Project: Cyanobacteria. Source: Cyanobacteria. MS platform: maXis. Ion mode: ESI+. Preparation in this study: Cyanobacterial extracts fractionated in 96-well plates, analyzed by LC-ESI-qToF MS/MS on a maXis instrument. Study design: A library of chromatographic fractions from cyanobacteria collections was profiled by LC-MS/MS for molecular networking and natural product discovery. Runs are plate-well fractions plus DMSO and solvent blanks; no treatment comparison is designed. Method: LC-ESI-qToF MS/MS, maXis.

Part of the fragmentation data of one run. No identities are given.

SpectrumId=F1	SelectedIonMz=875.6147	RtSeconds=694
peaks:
	ion at 158.9650, 19
	ion at 171.8867, 11
	ion at 226.9506, 48
	ion at 227.9568, 11
	ion at 239.1802, 10
	ion at 394.4021, 75
	ion at 416.3870, 24
	ion at 427.2133, 12
	ion at 430.9153, 22
	ion at 432.7840, 12
	ion at 470.3084, 10
	ion at 481.5257, 11
	ion at 483.3455, 32
	ion at 484.3449, 25
	ion at 872.6682, 10
	ion at 873.1398, 10
	ion at 873.5997, 20
	ion at 875.6226, 100

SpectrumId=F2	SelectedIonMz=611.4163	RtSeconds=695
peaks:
	ion at 174.0222, 5
	ion at 226.9465, 6
	ion at 306.9492, 6
	ion at 359.2433, 6
	ion at 520.6236, 6
	ion at 546.0305, 6
	ion at 576.8885, 6
	ion at 581.6011, 6
	ion at 594.5190, 6
	ion at 608.3933, 7
	ion at 608.7498, 8
	ion at 609.4113, 100
	ion at 609.6293, 6
	ion at 609.6665, 9
	ion at 609.7448, 58
	ion at 609.8379, 6
	ion at 609.9011, 7
	ion at 611.4238, 34

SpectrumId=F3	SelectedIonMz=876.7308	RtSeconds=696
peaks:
	ion at 159.9669, 6
	ion at 163.0776, 6
	ion at 200.9527, 10
	ion at 226.9518, 12
	ion at 362.9291, 10
	ion at 394.4041, 100
	ion at 395.4087, 48
	ion at 416.3860, 48
	ion at 417.3906, 13
	ion at 418.3228, 6
	ion at 480.5514, 16
	ion at 482.5638, 7
	ion at 483.3438, 90
	ion at 483.4144, 6
	ion at 484.3480, 19
	ion at 485.3560, 8
	ion at 617.1669, 6
	ion at 876.7360, 7

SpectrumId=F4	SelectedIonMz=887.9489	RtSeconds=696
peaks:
	ion at 131.1630, 4
	ion at 158.9693, 4
	ion at 215.1441, 4
	ion at 226.9509, 14
	ion at 362.8167, 4
	ion at 362.9253, 4
	ion at 380.2601, 3
	ion at 382.1600, 4
	ion at 394.4041, 23
	ion at 395.4120, 5
	ion at 416.3911, 4
	ion at 430.9128, 5
	ion at 447.3087, 5
	ion at 494.5668, 100
	ion at 494.6997, 4
	ion at 495.5692, 32
	ion at 497.3587, 6
	ion at 679.4706, 4

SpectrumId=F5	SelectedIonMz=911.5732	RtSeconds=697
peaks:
	ion at 158.9605, 15
	ion at 183.0641, 15
	ion at 226.9527, 35
	ion at 255.1163, 22
	ion at 315.1420, 16
	ion at 343.1687, 20
	ion at 362.9310, 24
	ion at 387.2565, 16
	ion at 388.2606, 16
	ion at 416.3919, 33
	ion at 431.2792, 15
	ion at 432.2809, 13
	ion at 475.2919, 13
	ion at 519.3289, 13
	ion at 522.5982, 100
	ion at 523.6050, 31
	ion at 796.5140, 21
	ion at 909.6484, 21

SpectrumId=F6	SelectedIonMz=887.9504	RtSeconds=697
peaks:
	ion at 210.9558, 7
	ion at 226.9496, 20
	ion at 331.2232, 6
	ion at 362.9216, 6
	ion at 394.4059, 18
	ion at 430.9099, 6
	ion at 447.9010, 6
	ion at 467.3402, 6
	ion at 483.3139, 5
	ion at 492.5461, 6
	ion at 494.4498, 5
	ion at 494.5673, 100
	ion at 495.5703, 31
	ion at 496.5730, 8
	ion at 567.8864, 5
	ion at 821.6102, 5
	ion at 885.6050, 5
	ion at 885.6569, 6

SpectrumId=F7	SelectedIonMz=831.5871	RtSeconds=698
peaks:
	ion at 158.9609, 16
	ion at 216.9216, 13
	ion at 226.9531, 34
	ion at 229.9646, 15
	ion at 372.1588, 14
	ion at 409.2679, 11
	ion at 417.3345, 11
	ion at 437.2336, 10
	ion at 438.5016, 35
	ion at 441.2987, 17
	ion at 460.0386, 10
	ion at 498.9054, 14
	ion at 625.4206, 10
	ion at 719.8436, 10
	ion at 728.0086, 10
	ion at 829.5828, 18
	ion at 829.6580, 17
	ion at 831.5956, 100

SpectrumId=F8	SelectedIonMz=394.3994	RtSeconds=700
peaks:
	ion at 48.9208, 3
	ion at 128.1088, 3
	ion at 130.1596, 3
	ion at 156.1342, 3
	ion at 158.9635, 11
	ion at 170.1536, 3
	ion at 193.0819, 3
	ion at 212.2001, 4
	ion at 217.0424, 3
	ion at 226.9537, 4
	ion at 240.2296, 4
	ion at 243.9369, 3
	ion at 254.2484, 5
	ion at 284.2888, 3
	ion at 338.3518, 3
	ion at 350.8128, 3
	ion at 391.3718, 5
	ion at 394.4044, 100

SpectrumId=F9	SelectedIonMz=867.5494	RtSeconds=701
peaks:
	ion at 158.9638, 20
	ion at 226.9528, 100
	ion at 299.1544, 21
	ion at 330.2122, 19
	ion at 343.1682, 41
	ion at 362.9305, 35
	ion at 387.2519, 18
	ion at 403.2424, 21
	ion at 420.2474, 24
	ion at 430.9158, 33
	ion at 498.9002, 31
	ion at 566.8926, 28
	ion at 634.8734, 19
	ion at 695.8422, 17
	ion at 702.8777, 22
	ion at 752.4853, 70
	ion at 753.5018, 27
	ion at 819.4857, 18

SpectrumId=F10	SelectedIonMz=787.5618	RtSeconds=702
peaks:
	ion at 158.9645, 20
	ion at 226.9505, 100
	ion at 241.2229, 21
	ion at 243.9395, 31
	ion at 369.2710, 24
	ion at 383.1577, 19
	ion at 393.1825, 20
	ion at 394.4033, 40
	ion at 395.4135, 20
	ion at 404.2444, 19
	ion at 459.2635, 19
	ion at 557.4265, 25
	ion at 566.8956, 27
	ion at 650.4346, 36
	ion at 718.4550, 22
	ion at 785.5599, 30
	ion at 785.6217, 23
	ion at 786.0502, 37

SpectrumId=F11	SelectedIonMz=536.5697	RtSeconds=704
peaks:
	ion at 90.9773, 6
	ion at 146.1276, 5
	ion at 208.8794, 5
	ion at 231.1858, 5
	ion at 271.2399, 7
	ion at 284.2997, 7
	ion at 298.3565, 6
	ion at 326.3440, 7
	ion at 354.3787, 6
	ion at 467.0077, 5
	ion at 469.3280, 11
	ion at 474.9582, 5
	ion at 497.3550, 14
	ion at 497.4042, 10
	ion at 520.5696, 5
	ion at 533.4182, 5
	ion at 534.4512, 6
	ion at 536.5764, 100

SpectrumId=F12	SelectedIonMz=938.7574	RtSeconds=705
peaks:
	ion at 172.1161, 11
	ion at 226.9530, 100
	ion at 227.9562, 15
	ion at 277.1446, 11
	ion at 362.9282, 19
	ion at 430.9134, 17
	ion at 490.8884, 12
	ion at 494.5656, 21
	ion at 498.8947, 19
	ion at 504.4321, 12
	ion at 523.6039, 13
	ion at 552.3718, 12
	ion at 566.8876, 20
	ion at 634.8776, 14
	ion at 903.6112, 21
	ion at 904.1360, 11
	ion at 935.6718, 15
	ion at 936.6718, 12

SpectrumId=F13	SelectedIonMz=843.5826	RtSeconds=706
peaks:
	ion at 145.1045, 10
	ion at 226.9540, 30
	ion at 228.9573, 14
	ion at 284.0816, 10
	ion at 294.9499, 9
	ion at 305.1734, 13
	ion at 313.8166, 9
	ion at 362.9265, 14
	ion at 430.9172, 23
	ion at 457.0505, 10
	ion at 510.4436, 9
	ion at 515.2520, 9
	ion at 556.8477, 10
	ion at 567.8900, 9
	ion at 590.8801, 9
	ion at 637.4501, 10
	ion at 784.6552, 9
	ion at 843.5936, 100

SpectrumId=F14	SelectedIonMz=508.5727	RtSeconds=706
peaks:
	ion at 81.0093, 9
	ion at 127.0366, 10
	ion at 135.0518, 10
	ion at 188.1093, 10
	ion at 226.9514, 11
	ion at 254.2817, 17
	ion at 256.2625, 13
	ion at 284.2977, 12
	ion at 351.1796, 10
	ion at 367.7526, 9
	ion at 371.1637, 14
	ion at 386.2040, 9
	ion at 441.2724, 11
	ion at 442.2987, 12
	ion at 445.9388, 10
	ion at 463.3642, 10
	ion at 469.3334, 19
	ion at 508.5797, 100

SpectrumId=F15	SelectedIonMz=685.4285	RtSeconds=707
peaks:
	ion at 149.0062, 1
	ion at 215.2281, 1
	ion at 226.9020, 1
	ion at 226.9511, 1
	ion at 227.9554, 1
	ion at 379.9155, 1
	ion at 399.3077, 1
	ion at 430.9062, 1
	ion at 447.9069, 1
	ion at 536.8887, 1
	ion at 568.3492, 1
	ion at 651.4267, 1
	ion at 654.9185, 1
	ion at 655.9446, 1
	ion at 673.3149, 1
	ion at 683.4563, 1
	ion at 683.5243, 1
	ion at 685.4357, 100

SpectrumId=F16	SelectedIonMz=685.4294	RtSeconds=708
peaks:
	ion at 685.4385, 100

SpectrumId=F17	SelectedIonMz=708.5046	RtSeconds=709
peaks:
	ion at 144.1688, 10
	ion at 226.9523, 21
	ion at 362.9262, 12
	ion at 383.1368, 10
	ion at 439.2024, 45
	ion at 440.2109, 25
	ion at 495.2668, 96
	ion at 496.2683, 48
	ion at 497.2735, 10
	ion at 551.3256, 71
	ion at 552.3322, 26
	ion at 553.3315, 13
	ion at 607.3912, 24
	ion at 608.3946, 11
	ion at 663.4543, 100
	ion at 664.4532, 45
	ion at 665.4568, 26
	ion at 706.1281, 10

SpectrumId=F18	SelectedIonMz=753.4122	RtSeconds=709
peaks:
	ion at 146.1178, 9
	ion at 157.1751, 9
	ion at 226.9518, 20
	ion at 362.9240, 9
	ion at 430.9144, 17
	ion at 447.8951, 11
	ion at 466.3245, 9
	ion at 643.4327, 10
	ion at 681.5562, 9
	ion at 685.4346, 100
	ion at 686.4415, 59
	ion at 687.4398, 19
	ion at 709.3826, 36
	ion at 710.3804, 20
	ion at 711.3826, 64
	ion at 712.3903, 28
	ion at 713.3751, 10
	ion at 751.4229, 12

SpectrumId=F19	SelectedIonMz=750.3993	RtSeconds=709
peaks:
	ion at 158.9697, 11
	ion at 226.9516, 27
	ion at 285.1861, 11
	ion at 362.9258, 13
	ion at 446.9058, 15
	ion at 498.9088, 12
	ion at 680.4522, 13
	ion at 681.4515, 11
	ion at 685.4359, 100
	ion at 686.4402, 32
	ion at 687.4622, 16
	ion at 709.3802, 73
	ion at 710.3860, 74
	ion at 711.3824, 64
	ion at 712.3855, 36
	ion at 746.8458, 38
	ion at 747.8553, 17
	ion at 748.8505, 12

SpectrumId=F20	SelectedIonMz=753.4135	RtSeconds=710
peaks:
	ion at 87.0092, 5
	ion at 129.9895, 5
	ion at 226.9535, 10
	ion at 430.9252, 5
	ion at 510.9162, 6
	ion at 634.8808, 7
	ion at 654.6166, 5
	ion at 685.4357, 100
	ion at 686.4404, 41
	ion at 687.4396, 14
	ion at 694.3466, 6
	ion at 703.4424, 6
	ion at 709.3823, 25
	ion at 710.3845, 18
	ion at 711.3807, 40
	ion at 712.3806, 13
	ion at 749.6075, 5
	ion at 750.5015, 8

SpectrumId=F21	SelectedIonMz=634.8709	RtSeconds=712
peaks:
	ion at 158.9646, 57
	ion at 159.9599, 9
	ion at 226.9502, 99
	ion at 227.9553, 9
	ion at 262.9888, 9
	ion at 294.9346, 14
	ion at 362.9271, 60
	ion at 430.9124, 51
	ion at 431.9167, 9
	ion at 497.3616, 11
	ion at 498.9041, 23
	ion at 525.8293, 9
	ion at 566.8888, 11
	ion at 609.7629, 10
	ion at 631.9044, 9
	ion at 632.4167, 100
	ion at 632.9187, 40
	ion at 633.1655, 9

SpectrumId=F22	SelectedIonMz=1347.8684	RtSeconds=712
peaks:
	ion at 135.0562, 4
	ion at 158.9587, 4
	ion at 226.9549, 7
	ion at 294.9323, 4
	ion at 362.9290, 7
	ion at 430.9120, 7
	ion at 498.9016, 4
	ion at 596.2994, 4
	ion at 621.8005, 4
	ion at 685.4361, 100
	ion at 686.4378, 55
	ion at 686.5035, 4
	ion at 687.4438, 14
	ion at 701.4005, 4
	ion at 702.8691, 4
	ion at 704.4550, 5
	ion at 865.4105, 4
	ion at 1347.8734, 13

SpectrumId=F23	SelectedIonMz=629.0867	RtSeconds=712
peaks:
	ion at 200.9548, 33
	ion at 218.9309, 29
	ion at 226.9479, 28
	ion at 247.9275, 27
	ion at 269.0940, 38
	ion at 273.1931, 39
	ion at 294.2389, 27
	ion at 354.8954, 27
	ion at 363.9154, 28
	ion at 420.8975, 28
	ion at 430.9145, 30
	ion at 609.3933, 32
	ion at 610.0861, 31
	ion at 625.4050, 29
	ion at 625.6271, 40
	ion at 626.9170, 33
	ion at 627.4858, 31
	ion at 629.0936, 100

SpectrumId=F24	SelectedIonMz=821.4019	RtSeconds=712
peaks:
	ion at 106.1197, 13
	ion at 157.0860, 10
	ion at 157.1424, 10
	ion at 158.1143, 16
	ion at 158.9625, 11
	ion at 163.1304, 11
	ion at 226.9505, 19
	ion at 242.9286, 11
	ion at 243.9424, 15
	ion at 259.1626, 10
	ion at 270.9840, 11
	ion at 488.3304, 13
	ion at 685.4310, 100
	ion at 686.4370, 77
	ion at 687.4371, 12
	ion at 702.8364, 10
	ion at 817.6351, 11
	ion at 819.6186, 14

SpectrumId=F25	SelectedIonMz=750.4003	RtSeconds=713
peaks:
	ion at 226.9528, 22
	ion at 311.9251, 12
	ion at 362.9267, 9
	ion at 430.9081, 10
	ion at 663.4478, 10
	ion at 681.4492, 24
	ion at 685.4327, 100
	ion at 686.4357, 24
	ion at 687.4315, 11
	ion at 695.3509, 9
	ion at 709.3773, 81
	ion at 710.3792, 54
	ion at 711.3768, 38
	ion at 712.3776, 19
	ion at 713.3832, 9
	ion at 746.8447, 15
	ion at 747.8439, 13
	ion at 748.8492, 10

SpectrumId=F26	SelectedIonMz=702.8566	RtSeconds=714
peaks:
	ion at 158.9632, 22
	ion at 226.9500, 81
	ion at 227.9491, 12
	ion at 294.9366, 8
	ion at 362.9253, 48
	ion at 430.9143, 100
	ion at 431.9185, 9
	ion at 432.9119, 9
	ion at 495.2728, 24
	ion at 498.8984, 37
	ion at 566.8879, 37
	ion at 663.4531, 16
	ion at 698.9766, 18
	ion at 699.4830, 23
	ion at 699.9856, 9
	ion at 700.4991, 12
	ion at 700.9670, 9
	ion at 702.8580, 11

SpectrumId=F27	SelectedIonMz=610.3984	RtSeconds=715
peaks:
	ion at 200.9556, 11
	ion at 226.9562, 8
	ion at 265.9595, 8
	ion at 282.3155, 14
	ion at 297.3342, 7
	ion at 300.2426, 8
	ion at 362.9276, 10
	ion at 404.8899, 8
	ion at 406.9386, 9
	ion at 498.3537, 7
	ion at 575.4585, 8
	ion at 575.8813, 14
	ion at 576.8771, 9
	ion at 592.1518, 9
	ion at 607.4343, 7
	ion at 608.1215, 7
	ion at 608.4630, 10
	ion at 610.4046, 100

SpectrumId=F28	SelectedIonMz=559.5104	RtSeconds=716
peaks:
	ion at 191.9354, 7
	ion at 216.9332, 11
	ion at 226.9514, 10
	ion at 330.8415, 7
	ion at 336.9173, 7
	ion at 352.9029, 8
	ion at 413.2773, 7
	ion at 422.8918, 7
	ion at 423.1742, 7
	ion at 472.3502, 8
	ion at 530.5074, 7
	ion at 554.6649, 8
	ion at 556.3439, 10
	ion at 556.4800, 9
	ion at 557.3598, 7
	ion at 557.4152, 11
	ion at 557.4837, 12
	ion at 559.5167, 100

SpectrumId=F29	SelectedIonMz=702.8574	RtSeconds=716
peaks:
	ion at 158.9636, 17
	ion at 226.9507, 100
	ion at 263.0564, 8
	ion at 362.9235, 35
	ion at 430.9130, 90
	ion at 431.9152, 9
	ion at 432.9177, 9
	ion at 495.6873, 8
	ion at 498.8978, 28
	ion at 499.8988, 8
	ion at 566.8865, 12
	ion at 663.4482, 10
	ion at 698.9744, 10
	ion at 699.4355, 16
	ion at 699.5796, 9
	ion at 700.4240, 10
	ion at 700.5176, 9
	ion at 700.5516, 8

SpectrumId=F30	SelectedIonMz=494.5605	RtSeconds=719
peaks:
	ion at 158.9639, 2
	ion at 200.9554, 2
	ion at 214.1527, 1
	ion at 226.9523, 15
	ion at 228.9666, 1
	ion at 242.2801, 2
	ion at 243.9414, 1
	ion at 270.3161, 2
	ion at 292.9578, 1
	ion at 294.9456, 2
	ion at 362.9279, 5
	ion at 362.9733, 1
	ion at 455.3188, 1
	ion at 491.2532, 2
	ion at 491.4677, 1
	ion at 491.5333, 1
	ion at 492.9460, 1
	ion at 494.5667, 100
